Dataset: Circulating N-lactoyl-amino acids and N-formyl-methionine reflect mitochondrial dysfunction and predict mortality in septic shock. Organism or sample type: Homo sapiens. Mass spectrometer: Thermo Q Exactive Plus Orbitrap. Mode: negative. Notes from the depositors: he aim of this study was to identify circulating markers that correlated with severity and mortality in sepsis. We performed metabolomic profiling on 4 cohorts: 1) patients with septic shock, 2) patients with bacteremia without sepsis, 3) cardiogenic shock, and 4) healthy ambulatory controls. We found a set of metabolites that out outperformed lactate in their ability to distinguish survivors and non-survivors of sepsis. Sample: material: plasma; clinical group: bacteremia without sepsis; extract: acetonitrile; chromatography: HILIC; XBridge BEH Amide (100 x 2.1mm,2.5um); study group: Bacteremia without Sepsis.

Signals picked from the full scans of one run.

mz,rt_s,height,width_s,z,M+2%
199.109,141,6.4e4,10,-,-
579.350,141,5.4e4,24,-,-
140.986,141,4.6e4,13,-,-
319.095,141,4.0e4,13,-,-
174.044,141,3.9e4,23,-,-
348.178,141,3.9e4,15,-,-
536.286,141,3.0e4,13,-,-
304.125,141,2.8e4,10,-,-
204.067,143,7.2e5,20,1,-
130.066,143,3.9e5,19,-,-
239.079,143,3.2e5,12,-,-
302.074,143,1.4e5,10,-,-
136.892,143,1.3e5,21,-,-
423.132,143,1.3e5,9,-,-
309.208,143,9.9e4,28,-,-
146.966,143,8.4e4,10,-,-
194.046,143,7.2e4,18,-,-
223.134,143,3.4e4,19,-,-
530.302,143,2.8e4,7,-,-
205.010,143,2.8e4,13,-,-
174.056,144,6.0e5,19,1,-
275.056,144,5.1e5,10,1,32
181.054,144,9.0e4,11,-,-
125.047,144,7.6e4,12,-,-
478.295,144,5.6e4,21,-,-
241.075,145,8.1e4,10,-,-
297.171,145,5.3e4,37,-,-
119.947,145,3.2e4,6,-,-
163.044,145,2.7e4,5,-,-
249.063,145,2.7e4,9,-,-
180.013,146,7.5e4,17,-,-
309.055,146,5.6e4,17,-,-
134.895,149,4.0e5,18,-,-
135.895,149,4.6e4,33,-,-
116.973,149,4.5e4,21,-,-
306.994,149,3.7e4,5,-,-
476.278,150,1.4e5,26,1,-
145.014,150,7.3e4,22,-,-
562.302,150,4.2e4,25,-,-
169.123,151,3.0e5,28,-,-
